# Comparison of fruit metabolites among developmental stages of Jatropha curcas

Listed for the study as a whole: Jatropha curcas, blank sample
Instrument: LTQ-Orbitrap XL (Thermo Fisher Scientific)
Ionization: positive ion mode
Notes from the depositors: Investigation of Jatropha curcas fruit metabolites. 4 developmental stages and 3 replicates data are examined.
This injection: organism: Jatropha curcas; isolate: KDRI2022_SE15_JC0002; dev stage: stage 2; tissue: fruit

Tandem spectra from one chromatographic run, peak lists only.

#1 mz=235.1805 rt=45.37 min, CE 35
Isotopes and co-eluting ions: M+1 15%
strong (>30%): 86.054
medium (5-30%): 87.069

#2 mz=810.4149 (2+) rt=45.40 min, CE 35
strong (>30%): 736.554
medium (5-30%): 680.509 679.781 1164.405 788.172 737.550 722.630 1165.469 801.966 665.842

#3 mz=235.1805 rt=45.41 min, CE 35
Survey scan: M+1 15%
strong (>30%): 86.041
medium (5-30%): 87.092

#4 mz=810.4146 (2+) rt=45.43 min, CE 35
strong (>30%): 737.126 736.370 680.009
medium (5-30%): 1164.416 801.849 788.064 722.568 681.021 666.478 1165.463

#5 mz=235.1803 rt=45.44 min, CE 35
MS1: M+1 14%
strong (>30%): 86.061
medium (5-30%): 87.115

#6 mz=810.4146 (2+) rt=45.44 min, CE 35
strong (>30%): 737.137 802.211 680.536 736.494
medium (5-30%): 1165.478 788.477 679.779 722.846 666.173 1164.411

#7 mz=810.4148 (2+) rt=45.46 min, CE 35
strong (>30%): 736.309 737.140 680.037
medium (5-30%): 1164.424 722.557 681.043 1165.464 801.876 787.866 665.865

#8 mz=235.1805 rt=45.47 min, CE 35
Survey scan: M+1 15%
strong (>30%): 86.058
medium (5-30%): 87.060

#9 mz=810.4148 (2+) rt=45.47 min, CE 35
strong (>30%): 736.667 680.154 801.830 802.521
medium (5-30%): 737.485 1164.469 1165.524 788.538 722.718 666.503

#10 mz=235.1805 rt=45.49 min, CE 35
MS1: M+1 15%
strong (>30%): 86.081
medium (5-30%): 87.065

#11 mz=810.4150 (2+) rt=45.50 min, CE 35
strong (>30%): 737.037 802.304 680.175 736.274
medium (5-30%): 1165.534 788.385 666.203 722.752 681.004 1164.456

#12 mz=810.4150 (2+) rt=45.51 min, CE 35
strong (>30%): 736.387 737.044 680.504 679.805
medium (5-30%): 1164.463 801.868 666.083 1165.460 787.845 788.567

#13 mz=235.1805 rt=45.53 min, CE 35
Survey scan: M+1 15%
strong (>30%): 86.078
medium (5-30%): 87.122

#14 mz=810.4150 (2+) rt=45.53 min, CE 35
strong (>30%): 736.698 680.164 802.505
medium (5-30%): 737.486 801.785 1165.495 681.033 788.534 1164.393 722.724

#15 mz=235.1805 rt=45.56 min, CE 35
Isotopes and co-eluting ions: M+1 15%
strong (>30%): 86.040
medium (5-30%): 87.087

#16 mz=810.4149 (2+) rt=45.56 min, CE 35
strong (>30%): 737.037 680.083 736.324 801.898
medium (5-30%): 802.565 1164.491 788.239 1165.492 722.653 680.997

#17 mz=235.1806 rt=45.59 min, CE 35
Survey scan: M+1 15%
strong (>30%): 86.017
medium (5-30%): 87.064

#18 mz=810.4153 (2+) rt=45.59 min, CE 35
strong (>30%): 736.692 802.097 680.536
medium (5-30%): 679.781 737.533 1165.494 1164.473 788.193 723.080 666.528

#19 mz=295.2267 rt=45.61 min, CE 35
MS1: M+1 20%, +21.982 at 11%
strong (>30%): 277.187
medium (5-30%): 278.208

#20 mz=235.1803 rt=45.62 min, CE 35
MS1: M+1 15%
strong (>30%): 86.083
weak (<5%): 87.073

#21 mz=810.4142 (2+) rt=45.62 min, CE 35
strong (>30%): 737.017 680.134 736.354 802.503 801.737
medium (5-30%): 1165.528 666.312 1164.462 788.144 681.055

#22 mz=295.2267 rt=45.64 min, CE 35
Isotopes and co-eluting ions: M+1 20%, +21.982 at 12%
strong (>30%): 277.188
weak (<5%): 278.205

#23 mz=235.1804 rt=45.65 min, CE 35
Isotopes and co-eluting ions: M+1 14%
strong (>30%): 86.047
medium (5-30%): 87.145

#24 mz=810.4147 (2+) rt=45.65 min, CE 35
strong (>30%): 736.708 680.183 802.489
medium (5-30%): 737.506 801.787 1164.471 1165.436 788.536 666.165 723.053

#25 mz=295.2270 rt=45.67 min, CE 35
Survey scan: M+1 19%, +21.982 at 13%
strong (>30%): 277.179
weak (<5%): 278.213

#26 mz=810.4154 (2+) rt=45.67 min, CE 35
strong (>30%): 736.378 737.072 680.070 1164.441
medium (5-30%): 788.111 801.747 681.070 722.679 1165.472 1221.437

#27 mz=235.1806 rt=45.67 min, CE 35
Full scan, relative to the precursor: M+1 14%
strong (>30%): 86.051
medium (5-30%): 87.059
weak (<5%): 166.080

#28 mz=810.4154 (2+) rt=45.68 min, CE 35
strong (>30%): 736.853 680.576 801.841
medium (5-30%): 802.527 679.806 1164.477 1165.516 788.228 723.132 666.683

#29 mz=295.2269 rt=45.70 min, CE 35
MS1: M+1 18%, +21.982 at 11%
strong (>30%): 277.176
weak (<5%): 278.211

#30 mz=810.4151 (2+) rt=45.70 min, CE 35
strong (>30%): 736.578 680.082
medium (5-30%): 737.530 1164.446 801.838 722.677 1165.535 788.540 787.778 681.124

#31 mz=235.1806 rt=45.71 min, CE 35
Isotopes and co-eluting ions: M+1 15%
strong (>30%): 86.048
medium (5-30%): 87.031

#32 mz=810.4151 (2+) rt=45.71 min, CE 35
strong (>30%): 737.025 680.148 736.365 801.786 802.466
medium (5-30%): 1164.487 666.233 788.170 1165.510 723.109

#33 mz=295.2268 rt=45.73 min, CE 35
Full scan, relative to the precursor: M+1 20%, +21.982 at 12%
strong (>30%): 277.165
weak (<5%): 278.233

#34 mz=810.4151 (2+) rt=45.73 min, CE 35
strong (>30%): 736.564 680.111
medium (5-30%): 1164.498 737.493 788.075 666.157 722.627 801.725 1165.511 681.128

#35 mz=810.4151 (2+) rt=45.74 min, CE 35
strong (>30%): 736.680 680.131 801.833 802.491
medium (5-30%): 737.468 1165.503 1164.480 722.744 788.562 666.494

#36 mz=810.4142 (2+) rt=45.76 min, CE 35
strong (>30%): 736.613 680.079
medium (5-30%): 1164.471 788.112 737.545 801.831 1165.443 666.131 681.016 722.389

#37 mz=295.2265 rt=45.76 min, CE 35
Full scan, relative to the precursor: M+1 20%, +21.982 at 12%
strong (>30%): 277.155
weak (<5%): 278.282

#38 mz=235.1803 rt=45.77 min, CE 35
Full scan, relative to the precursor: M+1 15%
strong (>30%): 86.048
medium (5-30%): 87.081

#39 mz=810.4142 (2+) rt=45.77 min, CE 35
strong (>30%): 736.609 680.122 802.262
medium (5-30%): 737.442 1164.456 722.666 1165.531 666.114 788.557 1065.500

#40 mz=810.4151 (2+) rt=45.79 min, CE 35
strong (>30%): 736.348 737.073 680.074 1164.428
medium (5-30%): 788.028 722.656 1165.434 801.742 681.035 665.800

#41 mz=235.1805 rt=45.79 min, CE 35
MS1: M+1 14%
strong (>30%): 86.068
medium (5-30%): 87.080

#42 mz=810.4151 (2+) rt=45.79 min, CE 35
strong (>30%): 736.563 680.116
medium (5-30%): 801.922 737.528 1164.435 788.054 666.214 1165.478 681.126 1065.433

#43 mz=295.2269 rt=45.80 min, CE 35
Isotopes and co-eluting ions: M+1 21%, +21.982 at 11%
strong (>30%): 277.166

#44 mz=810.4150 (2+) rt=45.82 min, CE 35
strong (>30%): 736.361 737.115 680.017
medium (5-30%): 1164.379 801.754 788.042 1165.441 665.839 1065.462 722.341

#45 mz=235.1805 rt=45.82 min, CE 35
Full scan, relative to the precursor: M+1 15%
strong (>30%): 86.051
medium (5-30%): 87.133

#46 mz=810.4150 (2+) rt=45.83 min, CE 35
strong (>30%): 736.606
medium (5-30%): 679.872 680.681 801.788 737.584 1164.427 722.585 666.138 1165.506 787.860

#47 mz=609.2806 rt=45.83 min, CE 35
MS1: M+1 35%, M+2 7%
strong (>30%): 398.284 449.236 448.243 397.204 578.292
medium (5-30%): 195.082 366.222 437.160 436.180 368.241

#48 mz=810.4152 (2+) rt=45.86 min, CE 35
strong (>30%): 736.294 680.075 736.909 801.749 737.563 1164.457
medium (5-30%): 788.104 1165.503 681.051 666.154

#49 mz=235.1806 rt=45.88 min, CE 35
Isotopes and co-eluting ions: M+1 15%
strong (>30%): 86.041
medium (5-30%): 87.058

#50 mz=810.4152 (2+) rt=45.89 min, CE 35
strong (>30%): 736.568 679.873
medium (5-30%): 680.559 802.004 737.519 1164.482 788.129 666.101 1165.479 722.639

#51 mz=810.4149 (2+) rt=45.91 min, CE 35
strong (>30%): 736.570 680.583
medium (5-30%): 679.798 1164.450 788.093 737.562 722.655 666.066 1165.520 802.002

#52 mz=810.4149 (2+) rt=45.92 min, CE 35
strong (>30%): 736.604 680.085
medium (5-30%): 801.804 737.521 1164.465 666.170 681.045 1165.551 722.639 788.429

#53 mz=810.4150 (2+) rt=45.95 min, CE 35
strong (>30%): 737.006 680.089 736.329 801.772 1164.467
medium (5-30%): 788.043 722.545 681.143 1165.438 665.850

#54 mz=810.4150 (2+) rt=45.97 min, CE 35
strong (>30%): 736.364 737.063 679.859 680.547 1164.429
medium (5-30%): 722.627 788.135 1165.514 801.810 666.522

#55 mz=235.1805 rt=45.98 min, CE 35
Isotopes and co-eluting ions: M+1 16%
strong (>30%): 86.033
medium (5-30%): 87.145

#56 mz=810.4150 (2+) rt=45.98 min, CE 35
strong (>30%): 736.611 680.079
medium (5-30%): 801.780 1164.449 737.576 788.073 666.099 722.681 1165.513 681.064

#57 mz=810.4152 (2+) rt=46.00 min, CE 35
strong (>30%): 736.563 680.038
medium (5-30%): 737.506 1164.429 802.040 1165.550 722.599 666.007 681.072 788.523

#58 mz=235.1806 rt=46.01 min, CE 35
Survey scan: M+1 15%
strong (>30%): 86.007
medium (5-30%): 87.129

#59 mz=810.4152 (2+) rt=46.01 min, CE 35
strong (>30%): 736.591 680.101
medium (5-30%): 801.840 737.512 1164.476 722.610 1165.448 666.196 788.712 1065.445

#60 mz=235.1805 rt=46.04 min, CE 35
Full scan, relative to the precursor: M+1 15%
strong (>30%): 86.048
medium (5-30%): 87.080

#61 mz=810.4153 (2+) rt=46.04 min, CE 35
strong (>30%): 737.055 736.387 679.851 680.633 802.132 1164.454
medium (5-30%): 788.005 1165.513 722.591 1065.482

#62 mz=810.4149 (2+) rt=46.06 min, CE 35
strong (>30%): 737.055 736.325 680.023 1164.482
medium (5-30%): 788.098 1165.556 801.931 666.071 680.802 1221.385

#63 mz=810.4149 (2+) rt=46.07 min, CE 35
strong (>30%): 736.589 680.028 801.995
medium (5-30%): 737.520 1164.456 788.543 665.945 1165.470 1221.495 680.829

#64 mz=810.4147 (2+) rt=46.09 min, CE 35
strong (>30%): 736.573 680.063
medium (5-30%): 737.505 1164.458 1165.540 801.760 666.052 722.564 681.031 788.562

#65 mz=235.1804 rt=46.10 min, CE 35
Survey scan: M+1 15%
strong (>30%): 86.055
medium (5-30%): 87.069

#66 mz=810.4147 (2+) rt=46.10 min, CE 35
strong (>30%): 736.591 680.052
medium (5-30%): 802.015 1164.402 737.582 788.537 1165.441 681.108 722.584 787.800

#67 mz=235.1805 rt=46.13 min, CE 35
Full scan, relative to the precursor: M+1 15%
strong (>30%): 86.037
medium (5-30%): 87.059

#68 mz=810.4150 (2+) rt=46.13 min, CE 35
strong (>30%): 736.552 680.071
medium (5-30%): 801.894 737.534 1164.508 788.318 722.615 666.081 681.017 1165.471

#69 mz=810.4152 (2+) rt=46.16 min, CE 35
strong (>30%): 736.546 680.066
medium (5-30%): 737.532 1164.472 801.751 1165.528 722.653 666.081 681.052 788.532

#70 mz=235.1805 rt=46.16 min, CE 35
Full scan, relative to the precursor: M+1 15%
strong (>30%): 86.011
medium (5-30%): 87.042

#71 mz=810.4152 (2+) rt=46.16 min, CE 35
strong (>30%): 736.623 680.094
medium (5-30%): 801.804 737.569 1164.534 1165.463 681.048 788.629 666.587 787.782

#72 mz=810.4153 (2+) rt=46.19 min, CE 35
strong (>30%): 737.086 736.352 680.635 679.809 1164.441
medium (5-30%): 801.749 665.990 1165.522 1065.464 788.552

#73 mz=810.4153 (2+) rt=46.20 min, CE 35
strong (>30%): 737.075 736.313 680.019 801.794
medium (5-30%): 1164.433 788.106 666.135 722.511 1165.453 681.014

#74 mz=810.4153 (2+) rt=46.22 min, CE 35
strong (>30%): 737.130 736.403 680.494 679.833 1164.505
medium (5-30%): 801.739 788.007 723.136 1065.413 1221.449

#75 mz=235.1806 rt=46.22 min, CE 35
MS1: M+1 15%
strong (>30%): 86.055
medium (5-30%): 87.102

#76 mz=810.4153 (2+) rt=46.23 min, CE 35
strong (>30%): 736.564 680.062
medium (5-30%): 801.805 737.587 1164.486 788.134 666.076 722.637 681.038 1165.535

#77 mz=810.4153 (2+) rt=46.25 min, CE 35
strong (>30%): 736.586 680.626 679.880
medium (5-30%): 737.531 1164.487 788.078 722.690 1165.508 801.831 1065.461

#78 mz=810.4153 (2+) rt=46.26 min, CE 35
strong (>30%): 736.647
medium (5-30%): 679.899 680.580 802.041 1164.465 737.639 788.087 1165.499 1065.454 723.121

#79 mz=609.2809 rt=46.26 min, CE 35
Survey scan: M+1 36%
strong (>30%): 398.233 449.242 448.216 397.256 578.309
medium (5-30%): 195.056 437.139 366.305 436.232 365.230

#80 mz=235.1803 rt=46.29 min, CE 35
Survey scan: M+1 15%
strong (>30%): 86.053
medium (5-30%): 87.066
weak (<5%): 166.128

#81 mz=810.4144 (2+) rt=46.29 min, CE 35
strong (>30%): 736.581 680.074 801.951
medium (5-30%): 737.541 1164.434 722.662 1165.512 787.846 1065.465 680.900

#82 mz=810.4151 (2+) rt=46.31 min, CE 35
strong (>30%): 736.390 737.046 680.596 679.774 1164.478
medium (5-30%): 666.044 801.733 1165.498 787.838 788.598

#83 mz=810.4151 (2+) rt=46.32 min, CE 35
strong (>30%): 736.311 737.054 680.061 801.865 1164.437
medium (5-30%): 788.121 1165.523 681.046 1065.416 666.584

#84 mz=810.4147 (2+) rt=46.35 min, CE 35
strong (>30%): 736.587 680.075
medium (5-30%): 737.540 1164.556 801.872 788.118 1165.514 681.042 666.563 1221.472

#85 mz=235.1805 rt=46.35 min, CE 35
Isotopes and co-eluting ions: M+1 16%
strong (>30%): 86.056
medium (5-30%): 87.045

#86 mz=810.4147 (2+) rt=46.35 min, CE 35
strong (>30%): 736.574 680.534
medium (5-30%): 802.067 679.791 737.496 1164.508 788.473 1165.479 722.607 787.862

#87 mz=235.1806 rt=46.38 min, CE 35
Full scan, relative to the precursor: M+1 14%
strong (>30%): 86.038
medium (5-30%): 87.085

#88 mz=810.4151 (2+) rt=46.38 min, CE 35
strong (>30%): 736.569 680.042 801.924
medium (5-30%): 737.548 1164.402 666.076 681.126 722.641 788.522 1165.482

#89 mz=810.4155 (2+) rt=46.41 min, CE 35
strong (>30%): 736.391 737.075 680.069
medium (5-30%): 1164.495 681.115 722.680 1165.535 802.049 788.583 1065.476

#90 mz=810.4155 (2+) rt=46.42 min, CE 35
strong (>30%): 736.578 680.631
medium (5-30%): 679.843 801.816 737.540 1164.453 666.097 1165.510 787.852 723.121

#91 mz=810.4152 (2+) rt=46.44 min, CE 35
strong (>30%): 736.337 737.127 680.102 1164.462
medium (5-30%): 801.755 788.012 722.544 1165.568 681.014 665.864

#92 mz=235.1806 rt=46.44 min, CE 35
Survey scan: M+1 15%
strong (>30%): 86.043
medium (5-30%): 87.056
weak (<5%): 166.098

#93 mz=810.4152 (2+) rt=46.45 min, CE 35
strong (>30%): 736.579 680.065
medium (5-30%): 801.800 737.574 1164.421 666.114 722.612 788.629 1165.441 787.851

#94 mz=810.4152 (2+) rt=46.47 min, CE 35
strong (>30%): 736.611 680.053
medium (5-30%): 1164.573 737.577 722.659 666.084 802.056 1165.531 788.596 681.041

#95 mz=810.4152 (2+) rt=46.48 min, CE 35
strong (>30%): 736.578 680.089
medium (5-30%): 801.777 737.553 1164.449 1165.450 787.859 681.026 788.654 665.943

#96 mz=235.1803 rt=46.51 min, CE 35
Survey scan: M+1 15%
strong (>30%): 86.087
medium (5-30%): 87.127

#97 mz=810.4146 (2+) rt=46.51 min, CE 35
strong (>30%): 736.314 736.914 680.516 679.808 801.824 737.596 1164.456
medium (5-30%): 788.114 1165.524 722.642

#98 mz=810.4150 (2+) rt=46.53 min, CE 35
strong (>30%): 736.591 680.074
medium (5-30%): 737.509 1164.419 801.861 681.054 722.623 1165.527 666.115 788.585

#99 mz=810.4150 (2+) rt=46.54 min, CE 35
strong (>30%): 737.113 736.403 680.526 679.774 801.802 1164.493
medium (5-30%): 1165.500 788.577 787.867 1065.413

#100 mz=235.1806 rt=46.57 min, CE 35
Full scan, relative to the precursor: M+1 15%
strong (>30%): 86.054
medium (5-30%): 87.112
